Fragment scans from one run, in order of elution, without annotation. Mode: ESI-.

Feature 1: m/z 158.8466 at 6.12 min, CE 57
**high (>40%)** 158.847
**low (<10%)** 70.072	89.458	118.371	121.841	151.359

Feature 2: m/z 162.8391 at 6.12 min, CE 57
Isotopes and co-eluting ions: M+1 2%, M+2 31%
**high (>40%)** 162.839
**low (<10%)** 92.995	118.992

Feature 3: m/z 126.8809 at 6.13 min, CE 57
**high (>40%)** 126.882
**mid (10-40%)** 71.528

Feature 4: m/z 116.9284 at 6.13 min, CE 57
**high (>40%)** 99.926	116.928
**mid (10-40%)** 73.030
**low (<10%)** 61.988	104.918

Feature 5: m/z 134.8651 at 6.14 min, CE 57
**high (>40%)** 134.865
**low (<10%)** 56.721	78.660	80.037	82.214	85.362

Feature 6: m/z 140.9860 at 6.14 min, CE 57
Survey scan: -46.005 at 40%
**high (>40%)** 110.027	120.150	133.989

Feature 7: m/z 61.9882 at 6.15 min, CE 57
**high (>40%)** 61.988

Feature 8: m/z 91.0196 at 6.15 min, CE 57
**high (>40%)** 50.626	53.911	78.499

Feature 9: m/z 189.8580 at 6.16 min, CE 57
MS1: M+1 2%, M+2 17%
**high (>40%)** 143.865	161.876
**mid (10-40%)** 61.988	189.858
**low (<10%)** 73.965	101.952	112.041	145.942

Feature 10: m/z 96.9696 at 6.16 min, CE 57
**high (>40%)** 78.959
**mid (10-40%)** 96.970

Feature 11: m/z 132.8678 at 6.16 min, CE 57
**high (>40%)** 132.868
**low (<10%)** 104.917

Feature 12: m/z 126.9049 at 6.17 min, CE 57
**high (>40%)** 126.905
**low (<10%)** 57.315	76.178	114.260

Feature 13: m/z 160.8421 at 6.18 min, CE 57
**high (>40%)** 160.842
**low (<10%)** 56.997	91.121	104.918	116.928

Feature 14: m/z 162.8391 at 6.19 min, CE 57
**high (>40%)** 162.839
**low (<10%)** 92.996	118.992

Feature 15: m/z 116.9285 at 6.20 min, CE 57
**high (>40%)** 99.926	116.928
**mid (10-40%)** 73.030
**low (<10%)** 103.061

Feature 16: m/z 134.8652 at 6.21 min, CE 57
**high (>40%)** 134.865
**low (<10%)** 63.038	101.013

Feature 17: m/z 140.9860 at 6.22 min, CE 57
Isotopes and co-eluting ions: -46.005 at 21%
**high (>40%)** 75.806	81.336	82.069	113.796

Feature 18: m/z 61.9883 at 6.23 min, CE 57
**high (>40%)** 61.988

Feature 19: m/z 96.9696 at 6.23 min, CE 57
**high (>40%)** 78.959
**mid (10-40%)** 96.970

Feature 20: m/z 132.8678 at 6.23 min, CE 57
**high (>40%)** 132.868
**low (<10%)** 55.660

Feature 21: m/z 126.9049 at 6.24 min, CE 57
**high (>40%)** 126.905
**low (<10%)** 61.056	70.064	104.928

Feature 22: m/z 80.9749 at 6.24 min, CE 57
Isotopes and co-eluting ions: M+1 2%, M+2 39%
**high (>40%)** 56.500	62.096

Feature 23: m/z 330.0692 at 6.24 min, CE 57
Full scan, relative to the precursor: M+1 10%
**high (>40%)** 61.988
**mid (10-40%)** 218.699
**low (<10%)** 54.349	58.131	88.149	101.347	134.768	184.730	208.179	218.364

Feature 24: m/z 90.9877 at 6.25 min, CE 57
**high (>40%)** 57.390	87.561

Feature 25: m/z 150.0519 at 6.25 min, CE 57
**high (>40%)** 83.684	119.381

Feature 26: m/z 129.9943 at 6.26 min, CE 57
**high (>40%)** 56.741	70.013	76.593	88.400	96.337	113.149

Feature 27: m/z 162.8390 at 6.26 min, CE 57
**high (>40%)** 162.839
**low (<10%)** 65.038	92.996	118.993	142.993

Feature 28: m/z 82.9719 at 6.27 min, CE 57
**high (>40%)** 65.182	66.867	73.248	75.809

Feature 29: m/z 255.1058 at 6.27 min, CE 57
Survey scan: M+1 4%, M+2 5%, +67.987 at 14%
**high (>40%)** 59.132	71.176	78.960	95.845	101.598	105.439	140.490	154.705	191.052	229.711

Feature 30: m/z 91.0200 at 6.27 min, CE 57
**high (>40%)** 62.131	68.694

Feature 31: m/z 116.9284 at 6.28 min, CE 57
**high (>40%)** 99.926	116.928
**mid (10-40%)** 73.029
**low (<10%)** 72.017

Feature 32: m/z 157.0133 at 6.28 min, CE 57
**high (>40%)** 61.988
**low (<10%)** 51.359	54.237	62.485	64.738	69.969	75.612	75.619

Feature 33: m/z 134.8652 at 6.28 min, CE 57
**high (>40%)** 134.865
**low (<10%)** 89.024	104.918	105.908

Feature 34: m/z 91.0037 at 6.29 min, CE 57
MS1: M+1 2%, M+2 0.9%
**high (>40%)** 73.660

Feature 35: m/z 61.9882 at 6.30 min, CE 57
**high (>40%)** 61.988

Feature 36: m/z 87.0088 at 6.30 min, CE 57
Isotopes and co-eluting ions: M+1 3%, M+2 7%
**high (>40%)** 87.009

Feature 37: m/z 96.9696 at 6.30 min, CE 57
**high (>40%)** 78.959
**mid (10-40%)** 96.970

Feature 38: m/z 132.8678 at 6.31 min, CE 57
**high (>40%)** 132.868
**low (<10%)** 53.938	56.971

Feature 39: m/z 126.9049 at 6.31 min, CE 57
**high (>40%)** 126.905
**low (<10%)** 50.953	53.068

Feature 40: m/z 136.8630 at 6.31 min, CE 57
**high (>40%)** 136.863
**low (<10%)** 58.370	79.112	92.920	112.588

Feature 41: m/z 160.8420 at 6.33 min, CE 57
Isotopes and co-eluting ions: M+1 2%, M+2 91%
**high (>40%)** 160.842
**mid (10-40%)** 57.034	99.045
**low (<10%)** 59.014	101.024

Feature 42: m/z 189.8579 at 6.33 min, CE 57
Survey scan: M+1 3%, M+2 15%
**high (>40%)** 143.865	161.876
**mid (10-40%)** 61.988	189.859
**low (<10%)** 101.952	102.949	104.923	112.040	146.939	151.838	188.058

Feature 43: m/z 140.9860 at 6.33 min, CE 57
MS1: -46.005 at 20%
**high (>40%)** 54.301	71.845	84.947	93.588	104.374

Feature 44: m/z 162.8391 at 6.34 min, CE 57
**high (>40%)** 162.839
**low (<10%)** 92.996	118.992	125.080	142.993

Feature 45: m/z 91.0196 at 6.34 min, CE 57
**high (>40%)** 63.609	79.596	80.858

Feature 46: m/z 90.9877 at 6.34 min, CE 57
**high (>40%)** 59.785	60.359	83.995

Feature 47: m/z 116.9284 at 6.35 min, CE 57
**high (>40%)** 99.926	116.929
**mid (10-40%)** 73.029
**low (<10%)** 87.876

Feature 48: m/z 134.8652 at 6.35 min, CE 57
**high (>40%)** 134.865
**low (<10%)** 90.953	96.017	98.874

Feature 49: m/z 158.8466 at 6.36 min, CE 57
**high (>40%)** 158.847
**low (<10%)** 55.487	68.996	130.040

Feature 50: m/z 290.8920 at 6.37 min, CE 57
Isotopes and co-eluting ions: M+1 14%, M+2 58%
**high (>40%)** 121.029	246.902	290.892
**mid (10-40%)** 125.874	157.863	165.019
**low (<10%)** 90.048	116.996

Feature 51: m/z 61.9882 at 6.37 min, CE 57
**high (>40%)** 61.988

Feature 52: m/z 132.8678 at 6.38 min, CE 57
**high (>40%)** 132.868
**low (<10%)** 132.836

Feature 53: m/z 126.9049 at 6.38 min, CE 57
**high (>40%)** 126.905
**low (<10%)** 97.888

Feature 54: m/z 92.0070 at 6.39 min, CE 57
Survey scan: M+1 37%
**high (>40%)** 55.307	57.228	74.618

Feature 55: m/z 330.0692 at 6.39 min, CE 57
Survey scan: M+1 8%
**high (>40%)** 61.988
**low (<10%)** 52.802	134.767	165.193

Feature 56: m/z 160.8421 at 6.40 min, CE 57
**high (>40%)** 160.842
**low (<10%)** 57.034	99.045	101.024

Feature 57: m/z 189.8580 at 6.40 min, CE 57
**high (>40%)** 143.865	161.876
**mid (10-40%)** 61.988	189.858
**low (<10%)** 72.908	94.884	101.952	112.041	141.953	145.942

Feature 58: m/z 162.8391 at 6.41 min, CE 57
**high (>40%)** 162.839
**low (<10%)** 92.996	118.992

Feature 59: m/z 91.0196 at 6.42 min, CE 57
**high (>40%)** 52.672	54.198

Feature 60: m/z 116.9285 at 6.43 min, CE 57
**high (>40%)** 99.926	116.928
**mid (10-40%)** 73.029
**low (<10%)** 93.058

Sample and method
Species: Homo sapiens; Rickettsia parkeri
MS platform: Thermo Q Exactive HF hybrid Orbitrap
Material: A549 cells
Strain: A549
Time: 4 days
Treatment: Rickettsia parkeri infection
Sample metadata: genotype: Rickettsia parkeri & human
Study: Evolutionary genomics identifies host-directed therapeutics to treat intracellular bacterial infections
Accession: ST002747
